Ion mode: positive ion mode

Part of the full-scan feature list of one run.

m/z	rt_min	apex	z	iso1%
204.044	0.07	3.7e3	-	-
220.169	0.08	3.5e3	-	-
232.927	0.14	6.6e3	-	-
271.916	0.14	3.5e3	-	-
208.944	0.14	2.8e3	-	-
220.172	0.16	3.4e3	-	-
216.089	0.16	2.8e3	-	-
255.000	0.16	4.5e3	-	-
263.932	0.18	2.7e3	-	-
216.086	0.19	2.7e3	-	-
263.928	0.20	2.7e3	-	-
195.960	0.22	3.9e3	-	-
282.907	0.22	2.7e3	-	-
291.968	0.23	3.6e3	-	-
232.930	0.24	6.7e3	-	-
306.931	0.25	2.1e3	-	-
98.962	0.26	9.2e3	-	-
156.991	0.26	6.0e3	-	-
230.893	0.26	5.2e3	-	-
271.916	0.26	5.0e3	-	-
115.964	0.26	3.3e3	-	-
260.925	0.26	2.2e3	-	-
149.951	0.26	2.1e3	-	-
175.004	0.26	2.1e3	-	-
230.889	0.27	4.9e3	-	-
100.957	0.27	3.3e3	-	-
305.151	0.27	9.3e3	1	12
259.143	0.27	6.7e3	-	-
322.140	0.27	3.3e3	-	-
303.113	0.27	3.0e3	1	28
299.116	0.27	2.5e3	-	-
265.146	0.28	4.4e3	-	-
291.969	0.28	3.3e3	-	-
204.225	0.28	2.4e3	-	-
263.932	0.29	2.9e3	-	-
208.089	0.29	2.4e3	-	-
112.112	0.29	9.6e3	-	-
126.994	0.29	3.2e3	-	-
215.225	0.30	5.2e3	-	-
247.955	0.30	2.2e3	-	-
318.027	0.30	2.9e3	-	-
262.959	0.30	2.3e3	-	-
240.968	0.30	2.2e3	-	-
151.036	0.31	1.2e4	1	16
198.942	0.31	1.1e4	1	18
82.014	0.31	1.0e4	-	-
262.010	0.31	8.2e3	-	-
124.041	0.31	8.0e3	-	-
100.548	0.31	7.0e3	-	-
125.038	0.31	5.2e3	-	-
341.103	0.31	4.9e3	-	-
186.037	0.31	4.6e3	-	-
323.094	0.31	4.1e3	1	35
126.103	0.31	3.5e3	-	-
168.567	0.31	3.0e3	-	-
178.123	0.31	2.9e3	-	-
168.027	0.31	2.9e3	-	-
177.574	0.31	2.9e3	-	-
256.954	0.31	2.5e3	-	-
164.068	0.31	2.4e3	-	-
73.533	0.31	2.3e3	-	-
371.960	0.31	2.2e3	-	-
372.265	0.31	2.0e3	-	-
186.636	0.31	2.0e3	-	-
299.045	0.31	6.6e3	-	-
109.077	0.31	3.6e3	-	-
276.157	0.31	2.5e3	-	-
84.081	0.32	9.9e3	-	-
169.096	0.32	1.1e4	-	-
424.899	0.32	1.1e4	-	-
443.128	0.32	9.2e3	-	-
540.976	0.32	8.4e3	-	-
525.000	0.32	8.1e3	-	-
321.037	0.32	7.4e3	-	-
420.972	0.32	6.8e3	-	-
356.910	0.32	4.4e3	-	-
531.019	0.33	1.2e4	-	-
200.042	0.33	1.1e4	-	-
456.847	0.33	8.9e3	-	-
614.979	0.33	8.3e3	-	-
644.839	0.33	7.1e3	-	-
508.862	0.33	7.0e3	-	-
524.837	0.33	6.4e3	-	-
592.824	0.33	6.0e3	-	-
698.944	0.33	5.8e3	-	-
90.977	0.33	5.1e3	-	-
189.160	0.33	4.9e3	-	-
712.827	0.33	4.8e3	-	-
492.887	0.33	4.5e3	-	-
372.886	0.33	4.5e3	-	-
209.049	0.33	4.4e3	-	-
646.931	0.33	4.1e3	-	-
322.871	0.33	3.7e3	-	-
345.027	0.33	3.7e3	-	-
564.966	0.33	3.7e3	-	-
188.176	0.33	3.1e3	-	-
178.059	0.33	3.0e3	-	-
310.915	0.33	1.1e4	-	-
970.732	0.33	1.1e4	-	-
124.922	0.33	1.0e4	-	-
498.904	0.33	1.0e4	-	-
938.781	0.33	9.6e3	-	-
548.829	0.33	9.3e3	-	-
496.813	0.33	8.3e3	-	-
336.845	0.33	8.0e3	-	-
616.816	0.33	7.9e3	-	-
752.794	0.33	7.0e3	-	-
684.802	0.33	6.8e3	-	-
736.820	0.33	5.4e3	-	-
632.790	0.33	5.1e3	-	-
355.062	0.33	4.9e3	-	-
768.761	0.33	4.8e3	-	-
351.992	0.33	3.8e3	-	-
507.010	0.33	3.7e3	-	-
540.812	0.33	2.9e3	-	-
608.800	0.33	2.8e3	-	-
387.009	0.34	9.9e3	-	-
197.101	0.34	6.3e3	-	-
179.092	0.34	4.1e3	-	-
213.077	0.34	6.5e3	-	-
177.026	0.34	5.3e3	-	-
507.163	0.34	2.8e3	-	-
212.851	0.34	2.0e3	-	-
280.095	0.35	1.0e4	-	-
180.904	0.35	7.5e3	-	-
196.878	0.35	6.0e3	-	-
164.929	0.35	5.5e3	-	-
203.933	0.35	4.9e3	-	-
398.034	0.35	2.4e3	-	-
152.033	0.35	1.2e4	-	-
110.072	0.35	9.7e3	-	-
289.947	0.35	5.1e3	-	-
361.002	0.35	4.5e3	-	-
304.162	0.35	4.4e3	-	-
164.009	0.35	3.9e3	-	-
189.136	0.35	3.6e3	-	-
338.040	0.35	3.4e3	-	-
468.924	0.35	3.1e3	-	-
306.063	0.35	2.6e3	-	-
155.043	0.35	2.6e3	-	-
157.109	0.35	2.5e3	-	-
349.938	0.35	2.4e3	-	-
298.995	0.36	1.2e4	-	-
305.004	0.36	1.1e4	-	-
137.071	0.36	1.1e4	-	-
192.026	0.36	1.1e4	-	-
320.978	0.36	1.1e4	-	-
430.017	0.36	7.8e3	-	-
452.000	0.36	7.0e3	-	-
467.975	0.36	6.3e3	-	-
291.133	0.36	4.3e3	-	-
442.007	0.36	4.3e3	-	-
420.017	0.36	3.5e3	-	-
362.006	0.36	3.4e3	-	-
336.951	0.36	3.1e3	-	-
388.032	0.36	3.0e3	-	-
290.965	0.36	2.9e3	-	-
272.977	0.36	2.6e3	-	-
425.880	0.36	2.6e3	-	-
313.033	0.36	2.3e3	-	-
424.954	0.36	2.1e3	-	-
159.077	0.36	9.4e3	-	-
381.082	0.36	8.5e3	-	-
102.055	0.36	6.7e3	-	-
360.031	0.36	5.0e3	-	-
195.003	0.36	4.6e3	-	-
366.073	0.36	4.3e3	-	-
221.187	0.36	4.3e3	-	-
489.121	0.36	3.8e3	-	-
346.034	0.36	3.6e3	-	-
340.022	0.36	3.2e3	-	-
257.151	0.36	2.9e3	-	-
257.007	0.37	1.3e4	-	-
253.007	0.37	1.1e4	-	-
324.050	0.37	7.8e3	-	-
382.070	0.37	6.7e3	-	-
415.080	0.37	2.4e3	-	-
97.028	0.37	2.4e3	-	-
453.054	0.37	2.3e3	-	-
268.982	0.37	2.1e3	-	-
129.066	0.37	8.2e3	-	-
114.067	0.37	6.7e3	-	-
332.991	0.37	6.5e3	-	-
281.020	0.37	4.0e3	-	-
255.068	0.37	3.7e3	-	-
370.077	0.37	3.6e3	-	-
261.104	0.37	2.9e3	-	-
178.146	0.37	2.3e3	-	-
471.063	0.38	5.6e3	-	-
487.033	0.38	5.4e3	-	-
332.098	0.38	5.3e3	-	-
136.048	0.38	3.8e3	-	-
138.054	0.38	2.8e3	-	-
354.974	0.38	2.7e3	-	-
509.017	0.38	2.3e3	-	-
705.192	0.38	8.0e3	1	21
369.252	0.38	7.0e3	1	25
298.054	0.38	6.6e3	-	-
317.195	0.38	3.2e3	-	-
308.092	0.38	2.5e3	-	-
404.227	0.38	2.3e3	-	-
357.253	0.38	2.1e3	-	-
347.198	0.38	2.1e3	-	-
144.101	0.39	1.1e4	-	-
345.216	0.39	6.6e3	-	-
229.121	0.39	5.3e3	-	-
512.264	0.39	5.3e3	-	-
272.173	0.39	3.9e3	-	-
542.372	0.39	3.6e3	-	-
375.220	0.39	3.4e3	-	-
314.084	0.39	3.3e3	-	-
263.018	0.39	3.2e3	-	-
348.072	0.39	3.1e3	-	-
390.237	0.39	2.8e3	-	-
486.285	0.39	2.7e3	-	-
416.251	0.39	2.7e3	-	-
388.229	0.39	2.6e3	-	-
430.245	0.39	2.6e3	-	-
386.243	0.39	2.5e3	-	-
362.014	0.39	2.5e3	-	-
431.242	0.39	2.5e3	-	-
358.703	0.39	2.4e3	-	-
385.173	0.39	2.3e3	-	-
488.267	0.39	2.2e3	-	-
306.135	0.39	2.1e3	-	-
443.194	0.40	1.1e4	1	15
361.189	0.40	8.6e3	-	-
188.128	0.40	7.0e3	-	-
327.071	0.40	6.8e3	-	-
315.062	0.40	5.9e3	-	-
346.041	0.40	5.5e3	-	-
112.050	0.40	5.3e3	-	-
428.291	0.40	5.2e3	-	-
174.039	0.40	4.2e3	-	-
136.062	0.40	3.2e3	-	-
153.058	0.40	2.5e3	-	-
192.161	0.40	1.1e4	1	11
405.211	0.40	1.1e4	-	-
223.965	0.40	3.3e3	-	-
199.190	0.40	2.5e3	-	-
172.134	0.40	2.3e3	-	-
174.151	0.40	2.3e3	-	-
145.051	0.41	1.1e4	-	-
179.992	0.41	2.8e3	-	-
207.986	0.41	2.5e3	-	-
193.931	0.41	5.0e3	-	-
131.930	0.41	3.5e3	-	-
172.957	0.42	4.8e3	-	-
316.999	0.42	3.9e3	-	-
115.959	0.42	2.2e3	-	-
136.932	0.42	1.2e4	-	-
204.998	0.42	5.8e3	-	-
233.915	0.42	2.4e3	-	-
161.981	0.43	4.0e3	-	-
202.039	0.43	3.3e3	-	-
218.154	0.43	5.5e3	-	-
266.892	0.43	2.5e3	-	-
156.042	0.44	5.8e3	-	-
130.527	0.44	2.7e3	-	-
112.007	0.44	2.4e3	-	-
236.999	0.45	2.7e3	-	-
139.531	0.45	2.3e3	-	-
261.911	0.45	2.1e3	-	-
223.011	0.46	2.5e3	-	-
236.995	0.47	3.1e3	-	-
167.014	0.48	4.8e3	-	-
232.013	0.48	3.5e3	-	-
169.044	0.48	3.4e3	-	-
182.985	0.48	2.4e3	-	-
123.040	0.49	5.7e3	-	-
245.045	0.49	2.0e3	-	-
214.918	0.50	1.2e4	-	-
112.979	0.50	2.7e3	-	-
232.927	0.50	2.4e3	-	-
325.925	0.50	2.4e3	-	-
307.914	0.50	2.1e3	-	-
255.945	0.51	4.4e3	-	-
290.948	0.51	2.9e3	-	-
159.969	0.51	9.9e3	-	-
257.979	0.51	3.8e3	-	-
263.928	0.51	2.3e3	-	-
289.930	0.51	2.1e3	-	-
146.029	0.52	3.9e3	-	-
192.033	0.52	2.6e3	-	-
171.994	0.52	2.4e3	-	-
77.039	0.52	1.1e4	-	-
88.023	0.52	8.4e3	-	-
100.113	0.52	7.2e3	-	-
151.035	0.52	6.0e3	-	-
190.011	0.53	9.5e3	-	-
160.134	0.53	6.4e3	-	-
315.050	0.53	4.3e3	-	-
108.536	0.53	3.2e3	-	-
135.030	0.53	3.0e3	-	-
173.001	0.53	2.7e3	-	-
202.037	0.53	5.3e3	-	-
258.946	0.53	4.9e3	-	-
136.061	0.53	3.8e3	-	-
299.085	0.53	3.3e3	-	-
266.073	0.54	9.5e3	-	-
196.985	0.54	4.4e3	-	-
113.034	0.54	9.3e3	-	-
112.050	0.54	9.0e3	-	-
361.185	0.54	7.8e3	-	-
324.057	0.54	4.1e3	-	-
346.035	0.54	4.0e3	-	-
368.990	0.54	3.6e3	-	-
192.159	0.55	6.5e3	-	-
175.994	0.55	3.3e3	-	-
278.054	0.55	1.2e4	-	-
247.057	0.55	1.1e4	-	-
234.028	0.55	1.1e4	-	-
201.006	0.55	1.1e4	-	-
226.961	0.55	1.0e4	-	-
110.975	0.55	9.4e3	-	-
136.023	0.55	8.3e3	-	-
309.049	0.55	7.9e3	-	-
206.034	0.55	7.8e3	-	-
365.007	0.55	4.8e3	1	14
119.018	0.55	4.6e3	-	-
229.049	0.55	3.9e3	-	-
353.016	0.55	3.3e3	-	-
408.973	0.55	3.1e3	-	-
414.982	0.55	2.8e3	-	-
354.941	0.55	2.8e3	-	-
339.007	0.55	2.7e3	2	40
406.034	0.55	2.2e3	1	20
211.038	0.55	2.1e3	-	-
265.023	0.56	1.3e4	-	-
393.001	0.56	8.0e3	1	12
154.990	0.56	7.9e3	-	-
297.014	0.56	3.2e3	-	-
183.008	0.56	3.0e3	-	-
172.045	0.56	2.7e3	-	-
520.981	0.56	2.7e3	-	-
180.035	0.56	2.7e3	-	-
267.979	0.56	2.4e3	-	-
203.521	0.56	2.2e3	-	-
180.542	0.56	2.2e3	-	-
167.510	0.56	7.6e3	2	11
145.050	0.56	7.5e3	-	-
158.504	0.56	7.0e3	-	-
204.380	0.56	6.4e3	-	-
374.203	0.56	4.2e3	1	22
320.981	0.56	3.9e3	-	-
267.511	0.56	3.7e3	-	-
191.982	0.56	3.0e3	-	-
230.001	0.56	2.8e3	-	-
332.998	0.56	2.8e3	-	-
144.102	0.56	2.7e3	-	-
316.991	0.56	2.7e3	-	-
482.918	0.56	2.4e3	1	18
302.971	0.57	1.3e4	1	7
362.009	0.57	5.4e3	-	-
134.117	0.57	1.1e4	-	-
96.044	0.57	3.5e3	-	-
317.981	0.59	3.2e3	-	-
258.946	0.59	5.6e3	-	-
317.976	0.59	2.9e3	-	-
272.967	0.60	1.0e4	-	-
394.983	0.60	3.7e3	-	-
216.017	0.60	3.4e3	-	-
120.021	0.60	3.3e3	-	-
280.033	0.60	2.6e3	-	-
288.027	0.60	2.1e3	-	-
295.063	0.60	1.2e4	-	-
374.027	0.60	1.1e4	1	16
117.518	0.60	7.1e3	-	-
409.001	0.60	7.1e3	1	13
443.188	0.60	7.0e3	1	22
311.031	0.60	6.9e3	1	18
156.019	0.60	4.8e3	-	-
126.524	0.60	3.7e3	-	-
108.514	0.60	3.5e3	-	-
341.062	0.60	2.3e3	-	-
208.977	0.60	2.3e3	-	-
350.955	0.61	3.8e3	-	-
241.073	0.61	3.5e3	-	-
241.983	0.61	2.0e3	-	-
218.980	0.63	2.5e3	-	-
182.985	0.64	2.9e3	-	-
229.155	0.64	5.5e3	1	11
289.927	0.64	3.1e3	-	-
256.633	0.64	2.5e3	-	-
239.966	0.66	2.1e3	-	-
282.119	0.67	5.3e3	-	-
239.969	0.67	2.2e3	-	-
405.208	0.67	1.2e4	1	16
150.077	0.67	2.1e3	-	-
227.035	0.68	6.4e3	-	-
136.014	0.68	3.6e3	-	-
236.992	0.69	8.8e3	-	-
348.070	0.69	6.0e3	1	11
290.135	0.69	5.5e3	1	14
232.013	0.69	4.4e3	-	-
158.154	0.69	3.8e3	-	-
257.059	0.69	3.5e3	-	-
167.996	0.69	3.2e3	-	-
229.976	0.69	2.6e3	-	-
209.024	0.69	2.3e3	-	-
